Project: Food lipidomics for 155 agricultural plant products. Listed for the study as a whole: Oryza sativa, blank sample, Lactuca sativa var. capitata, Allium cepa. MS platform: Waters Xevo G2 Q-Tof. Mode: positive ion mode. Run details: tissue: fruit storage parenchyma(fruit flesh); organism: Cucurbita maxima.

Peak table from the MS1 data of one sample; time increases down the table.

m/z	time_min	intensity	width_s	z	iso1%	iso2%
105.9523	13.33	5.4e2	2	-	-	-
118.0828	13.34	2.9e2	4	-	-	-
105.9532	13.37	5.8e2	2	-	-	-
103.9568	13.37	8.2e2	4	-	-	-
147.9307	13.37	8.0e2	4	-	-	-
170.1294	13.38	6.5e2	6	-	-	-
190.9661	13.38	3.0e2	2	-	-	-
118.0877	13.39	4.2e2	5	-	-	-
155.9750	13.39	4.0e2	4	-	-	-
171.1478	13.41	7.2e2	2	-	-	-
182.9874	13.42	4.3e2	8	-	-	-
155.9707	13.43	5.6e2	2	-	-	-
155.9736	13.45	3.8e2	5	-	-	-
197.0032	13.46	8.0e2	2	-	-	-
158.1537	13.46	5.0e2	2	-	-	-
215.0233	13.46	3.3e2	2	-	-	-
145.9854	13.46	4.5e2	3	-	-	-
197.0007	13.48	7.0e2	3	-	-	-
169.0844	13.48	3.9e2	2	-	-	-
170.1275	13.51	4.3e2	2	-	-	-
190.9609	13.53	6.7e2	2	-	-	-
118.0845	13.53	4.7e2	2	-	-	-
197.0035	13.54	4.8e2	5	-	-	-
118.0836	13.58	3.3e2	1	-	-	-
188.9597	13.59	9.1e2	5	-	-	-
129.1023	13.60	4.8e2	2	-	-	-
170.1287	13.60	7.4e2	8	-	-	-
182.9861	13.60	4.2e2	7	-	-	-
147.9315	13.61	1.3e3	9	-	-	-
197.0011	13.62	6.0e2	9	-	-	-
155.9727	13.63	5.8e2	1	-	-	-
105.9523	13.63	3.7e2	2	-	-	-
171.1542	13.64	3.6e2	2	-	-	-
182.9860	13.66	4.2e2	2	-	-	-
118.0869	13.67	4.5e2	6	-	-	-
190.9581	13.68	9.5e2	8	-	-	-
146.9814	13.70	1.4e3	4	-	-	-
188.9552	13.75	6.3e2	3	-	-	-
105.9552	13.75	4.0e2	2	-	-	-
197.0017	13.76	5.6e2	5	-	-	-
182.9845	13.76	4.0e2	5	-	-	-
171.1485	13.77	7.3e2	2	-	-	-
103.9572	13.79	4.5e2	3	-	-	-
147.9337	13.80	8.8e2	2	-	-	-
146.9803	13.82	1.4e3	5	-	-	-
188.9587	13.82	1.0e3	7	-	-	-
170.1270	13.83	5.0e2	5	-	-	-
149.0184	13.83	3.7e2	1	-	-	-
103.9595	13.86	3.4e2	2	-	-	-
182.9847	13.86	3.9e2	1	-	-	-
146.9818	13.89	1.3e3	7	1	6	-
190.9628	13.90	6.2e2	2	-	-	-
182.9881	13.92	4.8e2	2	-	-	-
103.9555	13.92	3.1e2	4	-	-	-
149.9323	13.92	9.2e2	17	-	-	-
190.9582	13.92	6.0e2	2	-	-	-
105.9544	13.93	3.1e2	1	-	-	-
170.1295	13.93	6.6e2	7	-	-	-
216.0267	13.95	4.1e2	2	-	-	-
182.9841	13.97	3.9e2	4	-	-	-
171.1511	13.97	3.4e2	3	-	-	-
197.0018	13.98	6.4e2	3	-	-	-
241.2061	13.98	3.5e2	2	-	-	-
241.1975	13.99	4.4e2	2	-	-	-
190.9603	13.99	9.3e2	8	-	-	-
155.9744	14.00	3.5e2	2	-	-	-
103.9569	14.00	4.8e2	4	-	-	-
196.9992	14.01	4.6e2	3	-	-	-
711.4681	14.01	3.3e2	2	-	-	-
309.2404	14.03	4.4e2	2	-	-	-
103.9598	14.04	3.4e2	1	-	-	-
188.9611	14.05	6.2e2	5	-	-	-
103.9570	14.06	4.9e2	2	-	-	-
197.0012	14.07	3.8e2	1	-	-	-
188.9576	14.08	7.4e2	2	-	-	-
169.0850	14.09	2.9e2	1	-	-	-
118.0873	14.11	4.8e2	7	-	-	-
197.0052	14.14	5.6e2	4	-	-	-
171.1516	14.14	3.2e2	5	-	-	-
190.9613	14.14	4.6e2	2	-	-	-
170.1303	14.16	5.2e2	3	-	-	-
147.9329	14.17	8.7e2	13	-	-	-
188.9566	14.18	6.1e2	2	-	-	-
149.0230	14.18	3.5e2	1	-	-	-
171.1527	14.22	3.5e2	3	-	-	-
170.1257	14.22	8.5e2	2	-	-	-
182.9863	14.22	4.1e2	3	-	-	-
103.9582	14.23	3.5e2	2	-	-	-
149.9323	14.26	1.3e3	11	-	-	-
171.1514	14.28	2.9e2	2	-	-	-
197.0022	14.29	6.1e2	3	-	-	-
118.0878	14.30	6.6e2	2	-	-	-
188.9595	14.30	1.0e3	5	-	-	-
170.1283	14.31	6.1e2	2	-	-	-
155.9749	14.31	3.2e2	4	-	-	-
103.9563	14.31	3.2e2	1	-	-	-
169.1344	14.31	3.1e2	2	-	-	-
139.0514	14.33	4.1e2	1	-	-	-
147.9315	14.33	1.1e3	5	-	-	-
170.1318	14.34	4.7e2	4	-	-	-
182.9855	14.34	4.4e2	4	-	-	-
118.0872	14.35	3.3e2	1	-	-	-
190.9588	14.36	9.2e2	6	-	-	-
155.9767	14.36	3.4e2	3	-	-	-
188.9554	14.39	7.5e2	3	-	-	-
170.1284	14.43	5.4e2	5	-	-	-
196.9979	14.44	6.1e2	2	-	-	-
129.1013	14.46	2.9e2	2	-	-	-
